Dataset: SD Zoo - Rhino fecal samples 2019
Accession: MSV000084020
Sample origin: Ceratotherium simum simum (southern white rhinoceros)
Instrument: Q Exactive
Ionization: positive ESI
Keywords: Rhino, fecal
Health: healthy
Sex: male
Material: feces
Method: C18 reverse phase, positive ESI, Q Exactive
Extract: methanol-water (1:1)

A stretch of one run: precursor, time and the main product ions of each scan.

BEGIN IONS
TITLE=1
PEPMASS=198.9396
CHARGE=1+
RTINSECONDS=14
84.960 10
102.970 2
116.988 4
134.999 21
135.999 2
144.983 3
153.009 11
162.994 23
172.978 11
190.989 100
191.990 11
END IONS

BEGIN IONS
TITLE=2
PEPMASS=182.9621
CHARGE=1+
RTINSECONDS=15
105.003 5
116.988 9
134.999 92
136.000 14
143.019 8
144.983 10
153.009 59
154.010 8
158.972 9
161.030 13
162.994 100
163.995 9
172.978 18
176.983 5
END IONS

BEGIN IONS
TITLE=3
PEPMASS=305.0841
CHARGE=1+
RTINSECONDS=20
81.081 3
84.081 3
98.060 3
130.086 5
168.065 3
173.042 5
186.076 5
287.074 7
305.083 100
END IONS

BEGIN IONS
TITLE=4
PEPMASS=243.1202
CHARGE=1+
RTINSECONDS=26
56.913 3
84.081 4
86.096 5
97.040 6
98.096 4
99.044 4
100.075 4
112.076 5
158.023 6
195.139 5
215.084 5
226.069 6
243.119 100
END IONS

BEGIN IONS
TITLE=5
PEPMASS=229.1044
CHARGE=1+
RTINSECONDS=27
70.065 11
72.081 8
84.081 9
86.097 9
98.097 11
137.059 8
154.049 8
154.086 9
158.025 13
170.021 15
182.117 8
204.764 7
212.093 13
229.103 100
END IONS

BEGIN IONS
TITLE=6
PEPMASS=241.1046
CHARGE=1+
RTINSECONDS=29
56.004 3
70.065 3
151.036 3
152.071 4
167.081 3
182.039 4
194.118 3
241.104 100
END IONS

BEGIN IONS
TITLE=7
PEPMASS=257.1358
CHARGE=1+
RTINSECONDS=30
108.862 4
140.068 20
196.982 5
239.089 6
257.135 100
END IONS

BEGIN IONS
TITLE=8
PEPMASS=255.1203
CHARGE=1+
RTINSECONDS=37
52.914 6
112.059 7
145.063 8
255.119 100
END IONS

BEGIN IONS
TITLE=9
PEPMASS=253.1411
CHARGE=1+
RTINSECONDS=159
107.085 3
148.833 2
192.785 3
193.124 2
213.043 21
231.054 40
235.131 3
249.064 11
253.141 100
END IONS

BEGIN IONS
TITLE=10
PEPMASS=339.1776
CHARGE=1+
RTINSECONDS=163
280.234 7
284.853 7
339.177 100
END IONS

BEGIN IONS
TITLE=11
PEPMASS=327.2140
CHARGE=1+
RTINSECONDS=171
108.954 7
121.028 20
123.043 6
263.069 12
281.082 10
327.215 100
END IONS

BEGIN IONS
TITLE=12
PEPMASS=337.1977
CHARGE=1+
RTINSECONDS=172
57.951 6
59.894 5
107.134 9
199.152 8
234.773 9
337.199 100
END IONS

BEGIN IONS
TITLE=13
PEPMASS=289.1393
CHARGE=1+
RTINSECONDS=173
62.982 8
90.977 18
270.199 6
271.128 7
289.139 100
END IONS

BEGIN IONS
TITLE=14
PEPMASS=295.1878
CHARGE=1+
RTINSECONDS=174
50.960 3
237.108 5
252.196 6
295.188 100
END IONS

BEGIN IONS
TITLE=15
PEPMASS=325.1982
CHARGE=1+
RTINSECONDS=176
126.092 4
183.060 4
301.052 4
307.153 4
325.199 100
END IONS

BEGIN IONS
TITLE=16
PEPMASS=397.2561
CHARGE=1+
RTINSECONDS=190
56.036 7
193.890 8
209.078 17
212.064 7
397.261 100
END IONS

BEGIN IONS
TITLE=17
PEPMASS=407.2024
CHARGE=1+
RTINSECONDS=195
53.893 5
59.981 5
98.002 6
381.947 6
389.192 9
407.200 100
END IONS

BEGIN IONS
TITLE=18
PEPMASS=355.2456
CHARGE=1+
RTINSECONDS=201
153.873 7
337.227 8
355.246 100
END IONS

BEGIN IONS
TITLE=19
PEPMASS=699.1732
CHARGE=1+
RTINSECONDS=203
180.043 3
249.043 11
317.106 5
325.074 38
326.078 4
343.085 47
344.087 6
361.094 5
361.174 5
369.019 6
369.064 84
370.067 8
387.075 100
388.078 10
END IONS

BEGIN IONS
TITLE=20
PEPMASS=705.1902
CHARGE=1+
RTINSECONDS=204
258.226 4
295.097 8
331.092 14
357.071 6
375.035 7
375.081 100
376.086 14
548.998 6
END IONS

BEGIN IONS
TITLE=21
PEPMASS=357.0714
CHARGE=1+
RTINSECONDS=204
66.948 3
123.042 6
137.057 5
194.815 4
197.039 4
197.078 4
207.098 6
209.078 6
211.034 4
255.102 5
274.765 4
339.060 100
340.063 8
357.070 38
END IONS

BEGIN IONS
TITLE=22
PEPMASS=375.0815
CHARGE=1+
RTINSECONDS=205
65.923 7
124.046 8
125.059 8
165.901 8
331.092 18
357.069 9
375.082 100
END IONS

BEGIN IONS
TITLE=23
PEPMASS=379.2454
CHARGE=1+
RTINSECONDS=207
101.878 6
103.988 5
244.068 8
263.788 7
379.246 100
END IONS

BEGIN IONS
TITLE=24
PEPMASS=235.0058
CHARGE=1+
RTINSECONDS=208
67.888 4
81.070 6
84.960 6
93.070 8
102.039 4
105.070 7
107.086 7
121.101 5
161.133 7
175.112 5
175.147 5
191.016 9
217.121 4
235.006 100
END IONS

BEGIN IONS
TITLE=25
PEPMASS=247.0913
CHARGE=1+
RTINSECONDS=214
93.070 7
124.087 11
133.101 6
152.856 6
194.041 5
201.126 6
237.107 15
244.265 5
247.092 100
END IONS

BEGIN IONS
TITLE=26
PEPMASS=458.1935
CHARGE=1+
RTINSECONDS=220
62.025 4
93.060 7
107.049 12
201.177 6
246.234 6
257.079 8
423.126 13
458.194 100
END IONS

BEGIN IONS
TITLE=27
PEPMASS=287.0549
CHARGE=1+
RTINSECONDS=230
69.070 8
105.070 10
119.085 12
171.117 8
269.189 8
270.866 7
287.055 100
END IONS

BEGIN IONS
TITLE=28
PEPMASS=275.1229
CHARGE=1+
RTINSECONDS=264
56.965 5
64.972 5
81.070 7
105.070 11
107.086 6
133.103 8
210.951 8
248.797 6
265.139 11
275.123 100
END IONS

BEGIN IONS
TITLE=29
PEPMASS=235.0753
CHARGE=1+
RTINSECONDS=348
121.990 3
126.118 3
189.043 5
192.090 6
201.096 7
207.077 4
235.075 100
END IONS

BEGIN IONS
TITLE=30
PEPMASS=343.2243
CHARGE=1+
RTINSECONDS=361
183.063 5
296.295 38
297.298 8
343.224 100
END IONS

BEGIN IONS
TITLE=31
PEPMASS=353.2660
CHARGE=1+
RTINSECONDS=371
123.042 10
125.021 8
223.094 8
231.850 7
353.266 100
END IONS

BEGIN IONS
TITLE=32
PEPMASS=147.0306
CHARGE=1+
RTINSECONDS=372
97.007 4
119.085 3
122.019 4
123.964 13
124.015 100
142.025 12
147.031 5
END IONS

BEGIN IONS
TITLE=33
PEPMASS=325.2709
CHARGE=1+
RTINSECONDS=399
123.041 15
204.119 7
237.110 18
325.271 100
END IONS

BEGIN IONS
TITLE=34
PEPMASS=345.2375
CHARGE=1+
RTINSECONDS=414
66.047 5
71.014 6
106.050 28
120.926 5
123.041 9
137.057 7
197.078 7
345.237 100
END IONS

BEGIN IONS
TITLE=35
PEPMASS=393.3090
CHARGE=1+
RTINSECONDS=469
64.092 3
69.070 5
86.007 4
95.085 6
112.037 6
119.086 5
282.279 5
325.212 12
393.309 100
END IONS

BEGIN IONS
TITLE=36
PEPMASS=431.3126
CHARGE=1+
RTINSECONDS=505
54.903 2
90.977 32
158.964 19
209.077 3
226.951 17
393.282 3
408.836 3
414.971 3
415.957 2
431.312 100
END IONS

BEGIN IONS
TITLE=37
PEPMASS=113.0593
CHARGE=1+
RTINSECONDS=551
59.963 11
63.971 12
67.055 44
70.041 34
70.065 16
71.049 20
71.061 17
72.081 14
72.937 45
90.947 18
95.049 22
113.060 100
END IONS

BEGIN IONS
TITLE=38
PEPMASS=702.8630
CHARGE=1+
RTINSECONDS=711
90.977 54
158.964 53
226.951 100
239.174 2
294.940 5
308.073 2
362.925 10
430.424 2
450.486 2
450.749 2
END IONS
